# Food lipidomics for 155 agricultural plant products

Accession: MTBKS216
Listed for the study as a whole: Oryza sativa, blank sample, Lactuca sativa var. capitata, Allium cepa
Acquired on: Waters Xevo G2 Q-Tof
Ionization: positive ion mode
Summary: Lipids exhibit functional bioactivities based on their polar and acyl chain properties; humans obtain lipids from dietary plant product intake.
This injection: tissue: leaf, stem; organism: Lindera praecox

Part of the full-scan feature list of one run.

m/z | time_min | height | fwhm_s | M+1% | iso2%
199.1712 | 1.47 | 3.1e2 | 4 | - | -
333.2049 | 1.47 | 1.5e3 | 6 | - | -
177.0543 | 1.47 | 7.2e2 | 7 | - | -
191.0703 | 1.47 | 7.1e2 | 5 | - | -
573.3775 | 1.47 | 3.7e2 | 3 | - | -
876.5031 | 1.47 | 3.5e2 | 1 | - | -
209.0807 | 1.48 | 1.9e3 | 5 | 18 | -
629.2981 | 1.48 | 6.0e2 | 4 | - | -
295.2290 | 1.48 | 3.9e2 | 8 | - | -
223.0928 | 1.48 | 3.8e2 | 4 | - | -
209.0757 | 1.49 | 1.3e3 | 5 | - | -
249.1169 | 1.49 | 5.3e2 | 5 | - | -
547.3602 | 1.49 | 3.0e2 | 5 | - | -
600.4082 | 1.50 | 1.8e3 | 4 | - | -
109.1010 | 1.50 | 6.2e2 | 5 | - | -
890.4708 | 1.50 | 5.2e2 | 6 | - | -
243.2167 | 1.50 | 3.5e2 | 5 | - | -
335.2572 | 1.52 | 1.7e3 | 3 | - | -
121.1012 | 1.52 | 8.5e2 | 6 | - | -
630.2232 | 1.52 | 7.4e2 | 5 | - | -
135.1172 | 1.52 | 7.1e2 | 5 | - | -
221.1564 | 1.52 | 5.5e2 | 6 | - | -
573.3610 | 1.52 | 4.8e2 | 8 | - | -
546.3598 | 1.53 | 1.8e3 | 8 | - | -
163.1513 | 1.53 | 5.4e2 | 5 | - | -
267.1805 | 1.53 | 5.2e2 | 4 | - | -
832.6129 | 1.53 | 5.1e2 | 5 | - | -
199.1674 | 1.53 | 4.3e2 | 6 | - | -
262.2215 | 1.53 | 3.6e2 | 8 | - | -
153.0928 | 1.53 | 3.5e2 | 4 | - | -
163.1474 | 1.55 | 7.4e2 | 6 | - | -
301.2241 | 1.55 | 3.0e2 | 4 | - | -
128.1070 | 1.55 | 2.9e2 | 2 | - | -
602.3960 | 1.55 | 6.2e2 | 2 | - | -
267.1851 | 1.55 | 4.5e2 | 3 | - | -
211.1247 | 1.55 | 3.2e2 | 3 | - | -
391.2736 | 1.55 | 7.0e2 | 1 | - | -
574.3877 | 1.55 | 7.0e2 | 4 | - | -
629.2354 | 1.56 | 9.2e2 | 2 | - | -
872.4711 | 1.56 | 6.6e2 | 3 | - | -
